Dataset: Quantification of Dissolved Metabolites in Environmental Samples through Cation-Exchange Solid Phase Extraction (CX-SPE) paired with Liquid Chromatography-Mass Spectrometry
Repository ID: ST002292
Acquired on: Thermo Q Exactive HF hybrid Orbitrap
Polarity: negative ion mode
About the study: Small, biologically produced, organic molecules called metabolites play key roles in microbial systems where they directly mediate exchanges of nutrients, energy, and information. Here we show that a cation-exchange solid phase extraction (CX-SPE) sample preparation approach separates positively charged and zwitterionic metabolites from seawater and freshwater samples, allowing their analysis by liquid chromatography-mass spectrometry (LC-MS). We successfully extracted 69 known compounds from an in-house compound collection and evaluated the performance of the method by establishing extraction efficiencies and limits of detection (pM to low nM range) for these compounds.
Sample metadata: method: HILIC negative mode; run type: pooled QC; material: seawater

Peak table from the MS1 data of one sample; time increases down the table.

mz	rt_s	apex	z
125.035	188	2.7e5	-
93.034	189	2.8e5	-
141.001	189	1.2e5	-
283.629	189	5.6e4	-
82.960	189	5.2e4	-
225.077	189	4.6e4	-
227.528	189	4.4e4	-
210.060	190	2.4e5	1
164.986	190	1.1e5	-
229.018	190	6.1e4	-
155.946	190	3.8e4	-
196.025	191	1.9e5	-
212.133	191	5.6e4	-
88.003	191	5.4e4	-
152.035	192	2.3e5	-
108.019	192	2.2e5	-
69.008	192	1.7e5	-
89.014	192	1.5e5	-
190.073	192	1.4e5	-
76.987	192	9.3e4	-
94.040	192	7.7e4	-
61.027	192	7.5e4	-
227.105	192	7.5e4	-
94.004	192	6.2e4	-
164.046	192	6.1e4	-
96.019	192	3.7e4	-
243.088	192	3.6e4	-
150.067	193	3.2e5	1
66.009	193	2.9e5	-
124.051	193	2.7e5	-
95.024	193	2.3e5	-
177.078	193	2.3e5	-
111.055	193	2.2e5	-
99.019	193	2.1e5	-
198.079	193	2.1e5	-
173.083	193	2.1e5	-
162.067	193	2.1e5	-
107.024	193	2.0e5	-
96.056	193	2.0e5	-
162.078	193	2.0e5	-
65.997	193	2.0e5	-
108.056	193	2.0e5	-
189.078	193	2.0e5	-
135.067	193	1.9e5	-
138.067	193	1.8e5	-
149.046	193	1.8e5	-
121.040	193	1.5e5	-
67.029	193	1.4e5	-
97.040	193	1.4e5	-
104.024	193	1.2e5	-
174.078	193	1.1e5	-
200.094	193	1.1e5	-
144.066	193	9.9e4	-
165.078	193	9.3e4	-
135.030	193	7.9e4	-
230.105	193	6.6e4	-
176.082	193	6.5e4	-
218.105	193	6.2e4	-
134.059	193	6.0e4	-
122.071	193	5.9e4	-
179.057	193	5.7e4	-
150.030	193	5.4e4	-
95.060	193	5.3e4	-
170.046	193	4.4e4	-
205.073	193	4.3e4	-
151.051	193	3.8e4	-
161.046	194	1.3e5	-
111.019	194	1.2e5	-
84.019	194	8.6e4	-
212.019	194	7.4e4	-
227.058	194	5.8e4	-
115.014	194	5.3e4	-
128.009	194	4.8e4	-
257.116	194	4.1e4	-
97.003	194	3.9e4	-
126.030	194	3.6e4	-
213.023	195	9.7e4	-
61.010	195	5.9e4	-
61.036	196	7.1e4	-
149.083	196	6.0e4	-
126.952	196	4.6e4	-
215.069	196	4.0e4	-
90.009	197	3.1e5	-
93.008	197	2.0e5	-
203.094	197	7.0e4	-
139.051	197	6.3e4	-
147.056	197	4.6e4	-
219.088	197	3.7e4	-
255.100	198	5.3e4	-
217.085	198	3.9e4	-
167.053	199	1.2e5	-
144.056	200	2.6e5	-
146.072	200	2.3e5	-
116.024	200	2.2e5	-
123.067	200	2.0e5	-
210.079	200	1.4e5	-
216.089	200	1.4e5	-
119.024	200	1.3e5	-
160.062	200	1.3e5	-
202.074	200	1.2e5	-
94.029	200	1.2e5	-
135.056	200	1.1e5	-
158.047	200	1.0e5	-
79.029	200	9.3e4	-
158.072	200	9.1e4	-
174.067	200	8.4e4	-
237.090	200	7.8e4	-
199.074	200	7.5e4	-
117.020	200	7.4e4	-
146.046	200	6.9e4	-
241.085	200	6.5e4	-
147.031	200	6.5e4	-
229.085	200	6.5e4	-
223.074	200	6.2e4	-
187.073	200	6.0e4	-
131.043	200	5.9e4	-
148.070	200	5.6e4	-
158.035	200	5.6e4	-
193.073	200	5.1e4	-
189.089	200	5.0e4	-
226.074	200	4.8e4	-
215.105	200	4.6e4	-
240.089	200	4.6e4	-
172.051	200	4.4e4	-
135.019	200	4.1e4	-
231.100	200	4.1e4	-
251.105	200	3.8e4	-
175.062	201	2.5e5	-
161.083	201	1.6e5	-
134.072	201	1.5e5	-
183.067	201	1.3e5	-
119.061	201	1.2e5	-
133.040	201	1.2e5	-
225.089	201	1.2e5	-
156.056	201	1.2e5	-
146.035	201	1.0e5	-
188.094	201	8.8e4	-
176.057	201	6.2e4	-
172.070	201	4.3e4	-
140.985	201	4.2e4	-
154.062	201	4.1e4	-
208.043	201	4.1e4	-
112.014	201	3.7e4	-
137.035	202	1.6e5	-
61.018	202	5.4e4	-
421.170	202	4.1e4	-
176.046	202	3.9e4	-
138.019	203	1.4e5	-
212.133	203	5.9e4	-
167.053	203	1.0e5	-
182.047	204	4.2e4	-
140.968	205	1.4e5	-
93.045	205	9.0e4	-
229.037	205	6.0e4	-
87.019	205	4.7e4	-
61.998	206	5.6e4	-
140.046	206	4.6e4	-
172.062	207	2.7e5	-
160.051	207	1.4e5	-
204.089	207	1.1e5	-
191.094	207	1.0e5	-
115.029	207	1.0e5	-
200.058	207	1.0e5	-
227.105	207	9.4e4	-
155.035	207	8.4e4	-
110.043	207	8.3e4	-
201.089	207	7.5e4	-
117.045	207	6.4e4	-
131.044	207	5.9e4	-
197.083	207	5.8e4	-
146.047	207	5.7e4	-
211.074	207	5.6e4	-
178.073	207	4.6e4	-
134.054	207	4.4e4	-
165.041	207	4.3e4	-
179.093	207	4.2e4	-
160.991	207	3.9e4	-
164.057	207	3.7e4	-
185.083	208	1.4e5	-
168.030	208	1.4e5	-
223.074	208	4.5e4	-
131.061	208	4.1e4	-
181.992	209	7.0e4	-
121.059	209	4.7e4	-
61.010	209	4.5e4	-
227.524	209	4.4e4	-
96.044	209	3.6e4	-
110.939	210	4.3e4	-
94.963	210	4.0e4	-
183.992	211	5.2e4	-
215.010	211	4.9e4	-
93.028	212	4.1e4	-
115.050	213	4.2e4	-
178.062	213	4.1e4	-
137.035	214	1.5e5	-
138.987	214	4.6e4	-
122.035	215	2.2e5	-
121.040	215	1.2e5	-
128.941	215	8.3e4	-
133.059	215	7.3e4	-
127.039	215	6.3e4	-
61.027	215	6.2e4	-
142.014	215	4.9e4	-
252.101	215	4.1e4	-
160.070	215	3.9e4	-
215.093	216	4.3e4	-
257.939	217	4.0e4	-
169.069	218	2.0e5	-
134.046	218	1.1e5	-
145.040	218	6.8e4	-
96.969	218	4.2e4	-
116.959	218	3.8e4	-
115.039	219	1.8e5	-
167.053	219	1.3e5	-
328.156	219	5.3e4	-
222.970	219	4.3e4	-
111.044	219	4.1e4	-
471.944	219	3.8e4	-
148.952	219	2.2e5	-
141.074	219	5.3e4	-
226.010	219	5.0e4	-
183.004	219	3.9e4	-
117.928	220	3.8e4	-
269.104	221	4.1e4	-
285.271	221	4.0e4	-
243.088	221	3.9e4	-
419.187	221	3.7e4	-
228.070	221	3.6e4	-
212.131	222	6.7e4	-
136.936	222	3.7e4	-
215.002	223	2.0e5	-
242.013	223	8.6e4	-
155.071	223	7.9e4	-
225.982	224	3.0e5	-
230.013	224	5.1e4	-
61.027	225	6.9e4	-
212.017	225	6.2e4	-
227.519	225	4.2e4	-
195.082	225	3.9e4	-
201.023	226	2.1e5	-
134.046	226	1.3e5	-
167.053	226	1.1e5	-
155.988	226	9.4e4	-
202.979	226	7.7e4	-
103.039	226	5.8e4	-
292.192	226	3.9e4	-
111.008	227	3.6e4	-
61.001	228	2.3e5	-
122.024	228	1.6e5	-
61.009	228	4.0e4	-
171.972	230	6.0e4	-
156.944	230	4.1e4	-
61.017	231	1.1e5	-
269.042	231	9.2e4	-
78.973	231	4.3e4	-
152.035	231	4.3e4	-
265.149	232	8.0e4	-
258.922	232	7.7e4	-
288.059	232	6.3e4	-
134.972	232	4.4e4	-
173.957	233	1.4e5	-
232.925	233	1.4e5	-
194.906	233	1.1e5	-
194.076	233	1.0e5	-
164.035	233	7.1e4	-
110.975	234	2.8e5	-
210.932	234	1.1e5	-
129.030	234	3.5e4	-
164.108	235	5.2e4	-
215.010	235	5.0e4	-
230.105	235	4.3e4	-
147.067	236	3.1e5	-
90.009	236	2.8e5	-
122.035	236	2.8e5	-
172.062	236	2.3e5	-
144.056	236	2.2e5	-
177.078	236	2.2e5	-
175.062	236	1.9e5	-
116.024	236	1.7e5	-
93.008	236	1.6e5	-
138.066	236	1.6e5	-
89.013	236	1.5e5	-
162.078	236	1.4e5	-
134.072	236	1.4e5	-
149.046	236	1.4e5	-
202.073	236	1.3e5	-
119.061	236	1.3e5	-
200.094	236	1.3e5	-
210.079	236	1.2e5	-
161.046	236	1.1e5	-
190.073	236	1.0e5	-
191.094	236	8.8e4	-
115.029	236	8.4e4	-
156.056	236	8.4e4	-
134.059	236	7.6e4	-
158.046	236	7.1e4	-
164.046	236	5.9e4	-
211.074	236	5.7e4	-
251.105	236	5.0e4	-
215.093	236	4.4e4	-
189.089	236	4.4e4	-
125.071	236	4.3e4	-
218.105	236	4.1e4	-
147.031	236	3.9e4	-
193.073	236	3.7e4	-
183.008	238	4.9e4	-
379.139	239	3.8e4	-
164.002	241	1.7e5	-
243.088	241	4.0e4	-
66.009	242	3.2e5	-
108.056	242	2.6e5	-
134.072	242	2.1e5	-
104.024	242	1.1e5	-
133.059	242	1.1e5	-
176.057	242	5.0e4	-
94.996	242	5.0e4	-
212.131	242	4.8e4	-
158.035	242	3.7e4	-
82.953	243	1.8e5	-
84.950	243	7.6e4	-
239.093	244	3.7e4	-
109.029	245	6.8e4	-
61.004	245	4.7e4	-
111.019	246	1.8e5	-
101.060	246	1.6e5	-
326.188	246	4.4e4	-
167.053	247	1.1e5	-
100.960	247	6.2e4	-
108.021	247	5.2e4	-
248.080	247	4.4e4	-
393.010	247	3.6e4	-
273.077	247	3.6e4	-
101.023	248	2.8e5	-
153.019	248	2.8e5	-
246.058	248	2.6e5	-
137.940	248	1.9e5	-
200.174	248	5.8e4	-
198.954	248	5.0e4	-
114.029	248	4.7e4	-
61.017	249	1.5e5	-
116.029	249	7.8e4	-
209.999	250	1.3e5	-
248.055	250	1.1e5	-
117.019	251	8.1e4	-
139.051	251	6.2e4	-
218.105	251	5.9e4	-
378.146	251	5.7e4	-
421.170	251	4.2e4	-
419.187	251	3.6e4	-
90.009	252	3.1e5	-
95.024	252	2.9e5	-
93.008	252	2.7e5	-
175.062	252	2.6e5	-
177.078	252	2.5e5	-
108.019	252	2.4e5	-
146.072	252	2.3e5	-
198.078	252	2.2e5	-
189.078	252	2.2e5	-
162.067	252	2.2e5	-
96.056	252	2.1e5	-
135.067	252	2.1e5	-
173.083	252	2.1e5	-
144.056	252	2.1e5	-
99.019	252	1.9e5	-
134.072	252	1.9e5	-
172.062	252	1.9e5	-
121.040	252	1.8e5	-
162.078	252	1.8e5	-
67.029	252	1.7e5	-
116.024	252	1.7e5	-
174.078	252	1.7e5	-
190.073	252	1.6e5	-
119.061	252	1.5e5	-
202.073	252	1.5e5	-
161.083	252	1.5e5	-
104.024	252	1.5e5	-
89.013	252	1.5e5	-
210.079	252	1.4e5	-
187.062	252	1.4e5	-
200.094	252	1.3e5	-
161.046	252	1.3e5	-
184.062	252	1.3e5	-
216.089	252	1.2e5	-
160.051	252	1.2e5	-
135.056	252	1.2e5	-
84.008	252	1.1e5	-
160.062	252	1.1e5	-
158.047	252	1.1e5	-
188.094	252	1.0e5	-
228.089	252	9.7e4	-
148.062	252	9.5e4	-
94.040	252	9.2e4	-
203.094	252	9.0e4	-
191.094	252	9.0e4	-
151.062	252	8.6e4	-
98.035	252	8.5e4	-
199.074	252	8.5e4	-
174.067	252	8.4e4	-
204.089	252	8.3e4	-
84.019	252	8.2e4	-
